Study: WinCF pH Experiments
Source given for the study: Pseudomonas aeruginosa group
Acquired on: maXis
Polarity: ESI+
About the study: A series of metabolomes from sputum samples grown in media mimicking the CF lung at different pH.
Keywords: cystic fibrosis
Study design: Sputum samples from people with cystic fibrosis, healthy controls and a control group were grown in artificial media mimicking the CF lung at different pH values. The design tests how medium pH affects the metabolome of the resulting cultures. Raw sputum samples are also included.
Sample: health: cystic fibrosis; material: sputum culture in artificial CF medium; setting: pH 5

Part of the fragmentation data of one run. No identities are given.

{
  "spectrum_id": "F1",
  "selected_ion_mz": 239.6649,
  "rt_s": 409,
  "peaks": [[99.0615,12.2],[127.0742,19.4],[138.0689,15.3],[140.0981,24.2],[141.0535,15.2],[151.0896,12.8],[165.1032,22.0],[183.1091,12.4],[184.0976,12.2],[203.1151,13.3],[204.1143,39.4],[218.0133,14.4],[218.1348,100.0],[218.7947,13.3]]
}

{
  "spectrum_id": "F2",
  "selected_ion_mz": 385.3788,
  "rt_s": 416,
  "peaks": [[109.0985,18.7],[119.0965,15.5],[141.1596,11.3],[187.1468,10.7],[199.0419,12.2],[211.1214,11.5],[231.2088,10.5],[323.8145,9.9],[324.3252,100.0],[325.3298,40.3],[326.3519,10.1],[339.2128,12.2],[357.2324,19.1],[375.2341,10.7]]
}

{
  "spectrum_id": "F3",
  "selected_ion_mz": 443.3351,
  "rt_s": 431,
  "peaks": [[97.1027,11.9],[123.0111,12.5],[135.0792,11.1],[162.9429,13.8],[163.0216,15.5],[184.0729,15.3],[197.0698,11.1],[200.9309,13.6],[230.0617,12.8],[238.0318,12.1],[283.2099,11.9],[341.1673,13.2],[421.8611,12.5],[443.3337,100.0]]
}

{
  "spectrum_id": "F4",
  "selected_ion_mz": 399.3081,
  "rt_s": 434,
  "peaks": [[107.0835,14.7],[119.0704,15.6],[119.0899,15.0],[129.0603,13.2],[171.1374,13.9],[237.0819,12.8],[242.2856,17.6],[264.2745,16.5],[311.2969,14.1],[320.2224,14.7],[338.2252,13.9],[342.2399,13.2],[376.9377,15.2],[399.3056,100.0]]
}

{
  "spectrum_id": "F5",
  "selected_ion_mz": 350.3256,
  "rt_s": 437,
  "peaks": [[98.9842,28.1],[123.0793,14.2],[124.9985,33.6],[126.0677,15.0],[145.1046,15.7],[151.1011,14.7],[184.0722,100.0],[203.0665,14.4],[215.1170,16.8],[230.1401,14.7],[233.2078,15.5],[264.2700,46.7],[289.1783,16.8],[293.0786,15.2]]
}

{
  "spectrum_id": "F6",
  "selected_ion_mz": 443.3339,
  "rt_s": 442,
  "peaks": [[71.0659,14.4],[132.9896,14.4],[133.1019,16.4],[165.0888,12.6],[173.0749,12.3],[202.1696,12.8],[216.9666,12.8],[247.2018,14.6],[295.9647,12.6],[301.1819,13.7],[339.7368,13.7],[368.3237,13.5],[371.1368,13.7],[443.3343,100.0]]
}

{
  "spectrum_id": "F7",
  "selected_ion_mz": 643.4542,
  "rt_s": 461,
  "peaks": [[133.0865,20.7],[166.0452,10.9],[184.0750,11.7],[191.1872,11.9],[238.9186,11.6],[273.0856,11.1],[313.1803,18.7],[313.2181,10.5],[314.1827,18.5],[351.2417,13.1],[351.2972,16.9],[353.2654,100.0],[353.3268,13.1],[354.2695,29.5]]
}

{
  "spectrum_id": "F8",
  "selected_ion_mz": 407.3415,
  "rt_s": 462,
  "peaks": [[113.1274,5.5],[120.0592,6.3],[149.1308,5.9],[166.0452,4.4],[173.0878,6.5],[184.0715,27.6],[264.1917,4.6],[264.2674,10.3],[348.2747,4.5],[365.2208,5.0],[385.2802,5.4],[394.2905,5.1],[405.3872,4.7],[407.3417,100.0]]
}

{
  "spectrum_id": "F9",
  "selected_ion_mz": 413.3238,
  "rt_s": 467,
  "peaks": [[99.0830,11.0],[111.1153,10.5],[118.9749,10.7],[132.1016,9.6],[153.0567,13.6],[154.9392,8.6],[166.0939,8.6],[171.0619,10.0],[193.1906,9.6],[209.1474,8.6],[213.0607,9.4],[253.1533,10.7],[359.2587,10.3],[413.3201,100.0]]
}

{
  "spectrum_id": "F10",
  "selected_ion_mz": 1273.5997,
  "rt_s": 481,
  "peaks": [[205.0969,6.3],[294.8442,7.4],[339.1801,7.9],[447.7424,6.7],[464.0564,8.6],[581.2617,7.6],[588.7936,6.3],[637.3071,100.0],[637.4117,9.1],[638.3088,42.0],[638.4660,7.0],[639.3087,12.0],[641.8945,6.4],[825.6257,7.6]]
}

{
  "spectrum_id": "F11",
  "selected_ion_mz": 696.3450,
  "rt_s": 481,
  "peaks": [[140.0754,6.2],[184.0724,13.0],[347.7599,5.7],[373.2808,6.3],[525.1826,9.2],[552.5055,6.0],[581.2436,56.1],[582.2455,18.8],[637.3082,100.0],[638.3111,18.1],[639.3156,7.6],[640.3211,8.1],[659.2885,30.7],[660.2841,8.6]]
}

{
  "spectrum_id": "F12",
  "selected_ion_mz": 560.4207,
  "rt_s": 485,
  "peaks": [[120.1008,23.1],[161.0581,23.1],[164.0073,70.5],[181.1026,20.9],[249.1154,23.5],[257.0905,21.3],[339.2853,22.4],[360.2621,20.5],[397.3750,34.7],[398.3710,50.0],[399.3198,21.3],[439.7659,20.9],[464.1508,23.5],[560.4163,100.0]]
}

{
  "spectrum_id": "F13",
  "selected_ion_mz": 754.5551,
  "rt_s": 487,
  "peaks": [[127.1143,6.1],[146.9836,5.9],[168.0672,7.9],[184.0722,100.0],[339.2888,11.6],[361.2682,7.2],[363.2879,7.7],[389.3074,22.2],[390.3029,9.2],[571.4652,6.4],[573.4790,8.6],[613.5455,8.7],[614.5508,6.3],[752.5922,6.5]]
}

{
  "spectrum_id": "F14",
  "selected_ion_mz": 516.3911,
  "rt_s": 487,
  "peaks": [[124.0881,47.5],[135.0929,30.3],[146.0928,29.9],[166.0888,30.8],[171.0593,23.5],[174.1277,29.9],[179.1097,26.7],[202.0593,25.3],[220.1342,24.9],[221.1321,24.4],[349.9239,24.9],[417.2557,26.7],[456.1555,29.4],[516.3921,100.0]]
}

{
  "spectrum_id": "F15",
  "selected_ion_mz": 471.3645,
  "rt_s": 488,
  "peaks": [[105.0690,6.8],[112.1122,6.3],[125.0009,6.5],[133.0652,6.1],[140.1411,6.7],[164.9176,6.6],[184.0676,6.7],[301.1680,7.1],[336.3669,8.6],[357.3324,7.1],[451.2483,7.2],[469.2991,6.6],[469.3579,8.2],[471.3647,100.0]]
}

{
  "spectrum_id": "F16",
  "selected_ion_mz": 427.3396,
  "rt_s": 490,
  "peaks": [[99.0416,6.0],[121.1005,6.9],[129.1371,7.0],[151.0987,9.0],[166.1191,8.3],[176.1078,9.3],[177.1440,13.7],[183.1089,7.4],[187.1141,6.4],[194.1173,7.6],[226.0842,6.7],[252.1488,6.5],[282.2939,6.5],[427.3422,100.0]]
}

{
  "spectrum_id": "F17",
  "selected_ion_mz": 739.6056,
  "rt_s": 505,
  "peaks": [[69.9011,2.8],[164.0084,3.5],[184.0733,94.7],[185.0761,18.9],[186.0781,8.2],[337.2719,3.5],[379.3042,2.7],[381.2977,100.0],[381.3615,4.9],[382.2999,24.5],[383.3015,2.8],[683.4933,3.5],[735.5652,3.1],[736.5720,2.7]]
}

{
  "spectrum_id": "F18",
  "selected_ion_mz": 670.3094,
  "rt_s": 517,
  "peaks": [[99.0279,9.3],[126.0574,15.1],[138.0565,13.5],[168.0664,13.9],[177.1655,8.8],[204.0900,20.2],[205.1969,8.9],[264.2710,12.6],[541.1539,24.2],[597.2191,68.4],[598.2236,26.0],[653.2820,100.0],[654.2866,26.4],[655.2850,12.9]]
}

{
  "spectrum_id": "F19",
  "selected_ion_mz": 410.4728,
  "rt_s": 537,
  "peaks": [[133.1067,7.3],[149.9795,5.8],[166.0635,7.1],[184.0711,14.1],[185.0737,6.2],[193.1192,6.9],[214.2470,8.2],[226.2548,7.2],[242.2819,9.7],[264.2704,15.8],[313.1801,7.0],[322.2465,6.5],[359.1615,8.0],[410.4722,100.0]]
}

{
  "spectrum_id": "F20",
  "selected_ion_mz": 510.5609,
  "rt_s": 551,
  "peaks": [[123.1170,10.6],[254.2805,10.3],[259.2753,10.1],[268.2625,10.3],[269.2466,12.1],[282.3211,14.9],[286.3098,10.6],[303.2175,10.6],[459.4394,10.3],[493.5572,14.5],[508.3438,11.3],[508.4306,12.9],[508.5387,18.4],[510.5606,100.0]]
}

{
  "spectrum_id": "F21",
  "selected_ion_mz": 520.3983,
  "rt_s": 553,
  "peaks": [[117.0941,5.5],[165.1170,5.4],[184.0757,5.3],[206.1659,5.2],[252.1805,7.0],[254.0337,6.7],[254.2479,100.0],[255.2481,13.0],[255.2898,6.9],[267.1585,9.1],[323.2068,7.1],[326.2766,6.2],[461.3543,5.4],[520.3960,35.1]]
}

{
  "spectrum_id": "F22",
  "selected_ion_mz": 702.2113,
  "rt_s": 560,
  "peaks": [[184.0726,64.2],[223.0631,61.0],[225.0502,27.8],[297.0820,26.3],[299.0605,33.8],[300.0585,36.7],[339.2902,24.5],[355.0689,100.0],[356.0667,49.0],[357.0665,26.3],[359.0300,67.3],[371.1014,77.0],[372.1065,36.5],[429.0862,48.3]]
}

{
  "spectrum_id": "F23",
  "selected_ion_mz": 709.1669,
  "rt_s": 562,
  "peaks": [[97.1164,11.9],[123.1169,9.8],[184.0723,100.0],[185.0792,15.3],[265.2658,9.4],[282.2774,10.1],[327.2108,10.1],[361.2625,11.9],[398.1568,9.8],[445.3945,9.6],[535.5339,11.0],[565.4963,13.1],[565.5778,10.8],[612.7536,9.8]]
}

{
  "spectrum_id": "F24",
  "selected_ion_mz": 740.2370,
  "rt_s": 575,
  "peaks": [[184.0739,42.2],[361.2711,10.3],[449.0985,7.5],[490.9279,5.9],[510.5608,5.8],[584.6923,6.1],[603.5330,26.6],[643.1314,5.7],[699.2095,100.0],[699.3057,6.4],[700.2166,35.3],[701.2068,56.8],[702.2189,21.7],[717.2168,7.4]]
}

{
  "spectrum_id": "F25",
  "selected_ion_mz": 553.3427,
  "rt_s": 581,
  "peaks": [[132.0973,4.1],[270.2783,5.0],[282.3176,5.2],[311.1255,3.9],[365.2102,4.1],[441.2163,24.7],[458.4030,4.7],[459.3969,5.2],[492.5450,8.1],[493.5500,6.1],[497.2783,100.0],[498.2838,29.4],[499.2831,11.5],[534.4813,5.2]]
}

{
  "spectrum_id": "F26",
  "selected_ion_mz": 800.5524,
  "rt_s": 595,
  "peaks": [[162.9603,13.9],[164.0069,17.6],[180.1121,16.4],[184.0735,100.0],[185.0779,22.0],[223.1357,12.0],[302.8065,15.5],[361.2674,13.2],[659.6182,16.8],[738.5352,15.9],[759.5233,12.5],[759.6846,11.5],[797.5465,13.4],[797.6335,11.8]]
}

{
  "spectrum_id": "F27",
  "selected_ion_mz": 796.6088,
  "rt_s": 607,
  "peaks": [[86.0966,12.5],[164.0082,19.5],[184.0465,14.1],[184.0739,100.0],[185.0780,12.4],[195.0077,15.4],[203.1717,12.7],[303.2177,12.0],[336.2510,12.2],[510.5628,17.6],[511.5686,25.7],[608.5819,12.0],[735.5554,15.9],[794.5916,14.1]]
}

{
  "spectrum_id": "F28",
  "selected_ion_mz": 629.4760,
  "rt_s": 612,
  "peaks": [[109.1008,17.2],[119.0923,16.2],[134.0901,16.7],[150.1411,16.0],[193.0917,16.0],[221.0115,15.7],[298.2849,16.2],[331.2797,17.2],[355.0674,18.2],[497.3881,16.7],[511.5792,16.2],[543.4573,16.7],[561.4440,15.5],[629.4789,100.0]]
}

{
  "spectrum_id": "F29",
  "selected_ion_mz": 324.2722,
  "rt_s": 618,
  "peaks": [[100.1088,7.1],[109.0967,7.2],[112.0204,8.4],[113.0980,6.0],[139.0750,9.5],[147.9029,10.0],[151.1184,6.8],[159.1141,6.8],[204.7699,6.1],[205.7666,6.1],[269.2140,6.1],[283.1699,7.5],[322.3000,6.9],[324.2702,100.0]]
}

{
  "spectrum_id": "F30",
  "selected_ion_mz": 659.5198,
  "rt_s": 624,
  "peaks": [[124.0867,33.2],[124.1091,13.5],[125.0679,13.3],[126.1056,14.1],[165.0938,14.1],[196.0496,13.1],[205.1138,12.9],[225.0793,16.7],[321.2332,20.3],[466.5573,15.7],[537.5867,12.9],[657.5075,34.2],[657.5577,18.9],[659.5171,100.0]]
}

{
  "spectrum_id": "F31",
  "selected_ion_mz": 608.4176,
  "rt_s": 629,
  "peaks": [[107.0837,12.2],[109.0986,12.6],[113.0959,14.8],[213.1134,15.4],[286.3068,14.1],[333.1634,13.9],[337.2029,14.1],[348.2940,11.8],[353.3238,14.1],[429.2997,12.2],[605.5694,12.4],[606.5582,15.8],[606.6857,17.6],[608.4189,100.0]]
}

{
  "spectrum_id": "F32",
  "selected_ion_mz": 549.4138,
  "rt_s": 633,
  "peaks": [[127.1111,21.5],[128.1167,22.1],[155.1433,45.8],[355.2842,60.8],[377.2657,21.9],[383.3142,45.2],[384.3103,17.0],[405.3002,17.0],[466.5279,19.5],[492.5487,39.4],[510.5569,19.7],[534.5504,17.8],[547.4359,19.5],[549.4111,100.0]]
}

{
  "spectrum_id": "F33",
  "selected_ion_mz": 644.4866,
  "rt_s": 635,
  "peaks": [[109.0772,9.6],[134.0675,9.6],[136.0101,9.3],[141.0894,9.1],[149.1313,9.0],[162.0289,10.8],[209.1142,9.0],[223.1628,8.8],[264.2658,11.6],[422.1284,8.8],[576.4990,100.0],[577.5024,20.7],[578.5127,12.9],[598.4888,19.2]]
}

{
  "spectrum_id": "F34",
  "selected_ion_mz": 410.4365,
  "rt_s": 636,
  "peaks": [[111.0802,13.2],[125.0714,11.8],[135.0035,13.6],[144.0871,13.6],[145.1029,13.4],[153.0923,13.8],[173.0966,11.4],[199.1689,13.2],[230.0807,12.7],[245.1447,16.7],[270.2759,12.1],[355.1992,11.8],[392.4082,12.1],[410.4373,100.0]]
}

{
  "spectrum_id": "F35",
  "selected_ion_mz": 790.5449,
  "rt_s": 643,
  "peaks": [[164.0098,37.2],[184.0752,100.0],[185.0759,9.9],[257.2447,9.8],[279.0883,13.7],[348.1729,12.4],[510.5636,32.9],[511.5626,14.1],[536.5707,14.6],[537.5808,12.6],[538.5942,12.4],[605.5557,13.0],[788.5824,9.9],[790.5539,19.1]]
}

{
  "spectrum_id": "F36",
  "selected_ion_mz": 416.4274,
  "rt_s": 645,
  "peaks": [[95.0903,10.6],[121.1019,13.0],[125.0949,12.3],[137.1320,12.8],[144.0871,10.6],[221.1185,12.5],[270.1420,13.4],[273.1429,13.8],[314.7766,17.7],[317.0908,12.1],[319.8399,12.3],[355.2181,12.3],[414.2586,11.5],[416.4278,100.0]]
}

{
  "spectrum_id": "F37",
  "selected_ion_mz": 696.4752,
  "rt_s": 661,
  "peaks": [[132.1017,7.2],[147.0844,8.4],[157.0944,8.0],[162.9961,18.7],[164.0764,8.5],[165.1141,7.4],[219.0592,7.5],[253.0646,14.2],[266.1892,7.3],[515.8462,8.9],[520.5974,7.8],[560.5012,100.0],[561.5038,60.3],[562.5110,10.7]]
}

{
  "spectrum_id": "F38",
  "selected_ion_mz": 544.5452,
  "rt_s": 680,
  "peaks": [[95.0921,14.3],[134.0098,12.6],[194.9637,12.1],[221.1478,13.5],[283.2798,14.8],[291.2349,14.1],[376.3141,12.8],[399.2852,13.7],[523.0829,17.9],[541.5543,100.0],[541.5944,20.5],[542.4754,12.8],[542.5605,53.9],[544.5491,35.5]]
}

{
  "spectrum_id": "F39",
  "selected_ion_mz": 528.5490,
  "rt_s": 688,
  "peaks": [[147.0845,16.8],[247.2085,13.9],[249.1437,14.4],[282.3140,17.5],[283.3190,20.4],[284.3239,17.5],[307.2598,14.6],[319.1693,18.2],[344.2917,15.3],[346.1790,14.6],[525.5798,100.0],[526.5403,21.2],[526.5896,38.2],[528.5483,83.2]]
}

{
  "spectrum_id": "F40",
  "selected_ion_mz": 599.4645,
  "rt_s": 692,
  "peaks": [[102.1296,16.0],[162.0992,16.0],[189.0198,16.6],[217.1952,18.6],[264.2795,20.3],[297.3413,18.6],[311.2951,18.6],[333.2505,17.4],[377.3242,16.3],[580.5082,18.3],[589.0016,16.9],[597.3362,15.7],[597.6247,18.0],[599.4653,100.0]]
}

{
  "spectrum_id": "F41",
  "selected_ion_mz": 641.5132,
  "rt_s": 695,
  "peaks": [[133.0863,12.5],[141.1694,9.7],[166.0971,12.5],[170.1201,9.7],[189.0092,9.3],[282.2714,11.2],[407.7178,9.3],[531.3849,9.9],[574.5159,25.9],[576.5239,10.8],[622.6602,11.4],[638.5782,11.0],[639.5565,13.4],[641.5108,100.0]]
}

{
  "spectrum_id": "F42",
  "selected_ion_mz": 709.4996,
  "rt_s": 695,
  "peaks": [[133.0840,26.7],[164.0133,15.2],[221.1477,14.2],[442.2924,14.5],[464.5288,14.0],[494.5694,27.7],[495.5760,17.9],[496.5497,15.0],[510.5635,22.1],[574.5126,16.4],[595.4750,17.2],[633.4951,16.9],[641.5117,100.0],[642.5147,68.6]]
}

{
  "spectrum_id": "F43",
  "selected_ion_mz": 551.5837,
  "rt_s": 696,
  "peaks": [[252.2725,9.0],[254.2842,17.8],[264.2690,100.0],[265.2701,12.5],[278.2814,14.9],[282.2778,24.7],[492.5471,29.9],[492.6728,8.4],[493.5576,14.6],[494.5647,9.1],[502.5875,11.9],[510.5593,8.7],[532.5505,20.5],[533.5477,17.1]]
}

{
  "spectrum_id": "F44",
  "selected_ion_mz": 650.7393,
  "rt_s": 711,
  "peaks": [[117.1112,9.4],[137.1538,8.6],[232.1837,9.1],[252.3042,33.1],[264.3073,100.0],[265.3139,9.7],[282.3210,31.8],[283.3224,14.8],[292.3481,8.7],[485.4339,8.8],[602.7258,8.9],[614.7145,17.6],[647.5988,8.6],[648.6845,9.6]]
}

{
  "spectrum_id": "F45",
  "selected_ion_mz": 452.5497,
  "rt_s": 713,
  "peaks": [[109.1160,6.4],[159.0625,5.1],[163.0204,5.3],[187.1584,6.8],[213.0405,5.6],[228.2707,8.1],[252.0571,6.4],[254.3219,6.3],[256.3002,13.9],[290.1826,7.7],[337.3222,5.7],[361.3012,6.5],[402.2208,6.3],[452.5484,100.0]]
}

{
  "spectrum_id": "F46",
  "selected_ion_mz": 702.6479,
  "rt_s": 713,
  "peaks": [[121.1164,16.5],[144.1342,11.1],[149.1556,10.4],[150.1454,11.8],[158.9833,10.6],[339.3404,100.0],[340.3557,13.1],[343.1229,10.1],[355.1284,11.9],[364.3235,14.0],[380.2588,10.9],[438.3552,12.4],[522.3549,11.1],[688.6292,10.1]]
}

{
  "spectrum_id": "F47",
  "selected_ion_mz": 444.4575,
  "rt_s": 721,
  "peaks": [[95.0883,13.9],[148.0823,10.8],[165.1559,9.5],[166.0921,9.9],[217.0992,10.6],[253.1482,9.9],[301.1866,11.8],[309.3828,18.6],[385.1729,9.7],[395.4419,10.8],[400.2273,11.4],[442.4085,29.7],[442.4601,9.9],[444.4585,100.0]]
}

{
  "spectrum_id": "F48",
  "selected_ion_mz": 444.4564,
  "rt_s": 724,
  "peaks": [[130.1648,11.2],[132.1019,14.2],[161.1314,10.0],[175.0341,10.6],[193.0198,11.0],[257.1513,9.2],[263.1627,13.4],[264.1729,10.8],[355.2545,8.8],[362.1967,9.8],[385.1564,9.8],[385.2734,11.0],[442.3503,11.0],[444.4568,100.0]]
}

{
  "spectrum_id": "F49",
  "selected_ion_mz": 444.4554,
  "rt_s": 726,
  "peaks": [[97.1007,13.6],[148.9780,15.2],[190.1526,11.2],[217.1218,14.3],[228.1031,12.7],[245.1219,12.3],[289.1785,12.7],[375.2917,10.5],[399.2838,12.7],[405.4040,11.4],[442.2787,10.0],[442.3539,13.2],[442.4877,14.3],[444.4549,100.0]]
}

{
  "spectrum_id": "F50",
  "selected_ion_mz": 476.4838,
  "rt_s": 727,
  "peaks": [[110.0705,8.8],[184.9783,8.3],[231.1037,9.7],[275.0842,12.5],[311.3015,8.8],[319.2567,11.1],[345.1339,10.1],[371.2452,9.0],[374.4193,10.2],[376.2832,9.0],[428.6790,9.4],[433.3256,8.1],[474.4304,13.9],[476.4836,100.0]]
}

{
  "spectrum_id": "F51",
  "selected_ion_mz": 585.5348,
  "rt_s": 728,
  "peaks": [[144.9544,15.5],[210.1182,14.8],[230.1438,15.0],[258.0835,14.3],[269.1821,14.8],[308.2867,21.4],[308.3242,16.4],[319.2711,18.1],[351.9025,17.8],[439.9006,17.4],[446.7224,16.7],[539.0463,14.6],[540.5704,14.8],[585.5354,100.0]]
}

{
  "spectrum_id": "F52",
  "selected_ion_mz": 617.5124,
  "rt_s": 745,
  "peaks": [[124.0916,16.7],[133.0935,14.3],[161.0159,17.8],[209.1171,15.4],[226.9559,14.3],[252.1596,15.4],[264.2709,14.3],[282.2921,18.9],[283.2815,17.8],[291.2398,18.1],[357.2292,17.2],[535.3616,14.6],[582.2600,15.4],[617.5168,100.0]]
}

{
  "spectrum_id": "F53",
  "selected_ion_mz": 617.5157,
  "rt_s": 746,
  "peaks": [[111.0974,8.4],[133.0870,9.0],[140.1447,9.4],[165.0901,9.3],[174.9932,8.4],[266.2816,10.3],[286.3148,11.4],[314.2948,8.4],[379.3645,8.1],[530.5357,8.7],[588.3836,7.7],[600.4603,10.0],[615.5719,16.4],[617.5130,100.0]]
}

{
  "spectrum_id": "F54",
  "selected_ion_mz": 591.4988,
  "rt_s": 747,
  "peaks": [[124.0880,13.5],[134.1025,14.3],[137.1093,12.5],[161.1173,12.9],[258.1869,16.2],[284.2634,12.9],[307.3109,13.7],[308.3027,21.3],[311.3521,12.7],[325.3168,12.9],[561.6029,14.5],[589.4352,13.5],[589.5546,13.7],[591.5030,100.0]]
}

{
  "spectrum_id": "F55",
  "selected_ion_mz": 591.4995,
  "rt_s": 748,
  "peaks": [[108.0882,15.5],[140.1089,14.1],[165.1586,15.2],[262.2551,14.4],[276.1275,14.6],[297.2843,15.9],[307.3122,23.3],[308.2955,41.9],[309.2923,15.5],[588.5318,30.3],[588.5940,17.3],[589.5409,16.6],[589.6165,15.5],[591.4991,100.0]]
}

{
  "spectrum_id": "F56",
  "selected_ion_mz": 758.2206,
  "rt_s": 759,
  "peaks": [[149.0468,23.9],[184.0746,72.2],[225.0394,20.7],[239.0936,25.6],[281.0548,51.0],[299.0625,100.0],[300.0631,40.3],[355.0694,29.0],[356.0755,25.1],[359.0297,43.7],[415.0334,26.4],[430.0903,37.2],[431.0811,22.9],[503.1089,18.3]]
}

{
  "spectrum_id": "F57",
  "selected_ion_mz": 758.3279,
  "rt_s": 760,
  "peaks": [[149.0647,38.3],[184.0996,100.0],[225.0726,24.7],[239.1281,26.5],[281.0929,20.6],[299.1057,78.4],[300.1048,26.0],[301.1048,22.5],[355.1226,33.5],[359.0836,33.5],[415.0949,56.9],[429.1525,45.0],[503.1777,46.9],[755.7618,23.7]]
}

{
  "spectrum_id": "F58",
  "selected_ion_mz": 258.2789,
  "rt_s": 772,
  "peaks": [[105.0332,13.4],[116.0635,11.4],[146.0588,23.5],[147.0675,18.7],[147.0960,15.2],[160.0928,11.4],[162.0549,19.7],[175.0618,100.0],[176.0637,20.7],[185.1205,12.0],[186.0548,29.4],[187.0592,11.8],[202.0866,14.4],[214.1264,12.2]]
}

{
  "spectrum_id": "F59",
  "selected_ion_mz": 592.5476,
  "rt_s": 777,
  "peaks": [[111.0885,16.6],[138.1299,16.9],[143.0889,24.0],[144.0773,18.6],[175.0291,18.3],[201.0526,16.0],[264.2650,37.0],[297.1842,17.5],[316.9381,16.3],[338.1751,16.3],[577.5342,18.6],[579.5375,16.3],[590.5524,26.9],[592.5500,100.0]]
}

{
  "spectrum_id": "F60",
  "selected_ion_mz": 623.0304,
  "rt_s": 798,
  "peaks": [[234.0739,38.2],[264.2729,40.3],[289.0029,45.8],[290.0277,44.4],[292.9565,41.7],[415.9714,38.2],[456.4192,40.3],[478.0208,39.6],[526.7657,39.6],[558.0226,59.7],[617.6691,41.0],[617.9704,39.6],[621.5135,43.7],[623.0343,100.0]]
}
